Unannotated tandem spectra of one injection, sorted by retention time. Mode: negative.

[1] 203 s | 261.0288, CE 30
70.031	40
78.033	6
96.961	100
123.028	8
124.039	39
201.009	10
261.031	45

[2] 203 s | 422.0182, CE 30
78.035	3
122.024	25
122.033	12
264.015	11
264.030	51
280.011	100

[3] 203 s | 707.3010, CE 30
397.133	60
415.150	38
707.297	100

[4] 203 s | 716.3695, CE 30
61.989	100
397.136	4
398.141	9
399.124	4
399.154	4
400.139	4
416.153	3
656.386	2
656.405	5
686.379	3

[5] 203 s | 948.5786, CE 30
912.603	46
948.585	100

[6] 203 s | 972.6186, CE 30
912.549	4
912.605	100

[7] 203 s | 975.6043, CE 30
61.991	8
912.583	11
912.617	14
912.644	3
915.596	38
915.632	39
975.596	100

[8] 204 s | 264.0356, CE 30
78.034	100
122.024	80

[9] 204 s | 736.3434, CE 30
61.988	100
278.214	4
397.129	21
398.136	11
399.139	6
415.150	7
673.329	5
676.348	26
676.365	12
736.346	3

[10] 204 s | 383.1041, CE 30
59.012	23
61.990	53
136.005	87
159.016	76
249.088	95
263.089	73
278.102	100

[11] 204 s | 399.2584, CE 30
87.055	10
116.072	42
169.099	4
185.166	9
186.121	6
194.119	8
229.165	4
284.230	16
355.267	20
399.257	100

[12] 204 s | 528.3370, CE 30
130.081	1
454.306	8
498.325	4
528.339	100

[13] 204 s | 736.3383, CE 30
61.988	100
278.218	4
397.133	14
398.135	11
399.141	7
400.142	5
415.138	4
673.343	4
676.327	6
676.347	13

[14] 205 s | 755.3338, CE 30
397.142	6
419.101	5
419.115	3
673.333	2
676.352	3
695.307	100
695.373	5
695.403	5

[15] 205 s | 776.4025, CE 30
122.026	100
695.323	25
776.403	26

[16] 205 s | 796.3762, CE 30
78.034	10
122.022	100
141.012	5
397.125	8
397.135	16
397.153	6
415.140	30
676.340	88
676.367	15
796.387	33

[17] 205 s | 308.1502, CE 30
122.025	100
122.065	40
155.004	79
156.007	68
162.089	46

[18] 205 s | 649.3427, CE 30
251.200	80
397.140	100
415.145	61
615.329	100

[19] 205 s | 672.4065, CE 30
144.062	15
188.053	11
262.092	76
397.132	10
398.131	11
409.305	15
415.144	17
416.144	25
654.384	20
672.409	100

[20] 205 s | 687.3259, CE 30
61.991	13
397.130	100
651.347	57
672.389	72

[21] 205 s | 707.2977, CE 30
235.074	17
397.136	100
415.151	65
671.312	7
707.291	37

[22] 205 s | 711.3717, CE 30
179.050	1
235.077	3
253.217	7
275.194	3
287.087	3
397.133	100
415.140	25
651.355	38
675.346	5
709.019	2

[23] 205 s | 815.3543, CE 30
61.987	1
141.015	15
357.203	7
397.116	3
415.147	11
673.330	20
695.316	100

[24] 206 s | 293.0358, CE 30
61.996	31
108.017	12
151.026	100
171.047	15
203.074	12
220.145	12
232.926	13

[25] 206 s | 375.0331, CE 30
59.014	19
151.020	4
156.981	8
173.012	15
217.002	100

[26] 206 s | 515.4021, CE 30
59.012	24
159.112	73
186.119	5
201.122	62
441.364	100
441.390	17
471.296	69

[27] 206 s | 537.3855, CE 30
61.987	41
159.111	85
201.124	59
463.346	67
463.365	100

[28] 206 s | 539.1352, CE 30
196.990	22
257.012	100

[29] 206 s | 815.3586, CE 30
141.018	22
397.130	25
415.155	6
673.354	18
695.302	63
695.324	100
695.353	7

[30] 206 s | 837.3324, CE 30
521.072	6
695.318	35
777.296	41
777.323	100

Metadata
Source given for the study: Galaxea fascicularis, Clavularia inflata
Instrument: ABI Sciex 6600 TripleTOF
Run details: treatment: heat stress (33 °C); material: whole coral holobiont; time: 72 h; method: HILIC, negative mode; chromatography: HILIC; ACQUITY UPLC BEH Amide (100 x 2.1mm,1.7um)
Study: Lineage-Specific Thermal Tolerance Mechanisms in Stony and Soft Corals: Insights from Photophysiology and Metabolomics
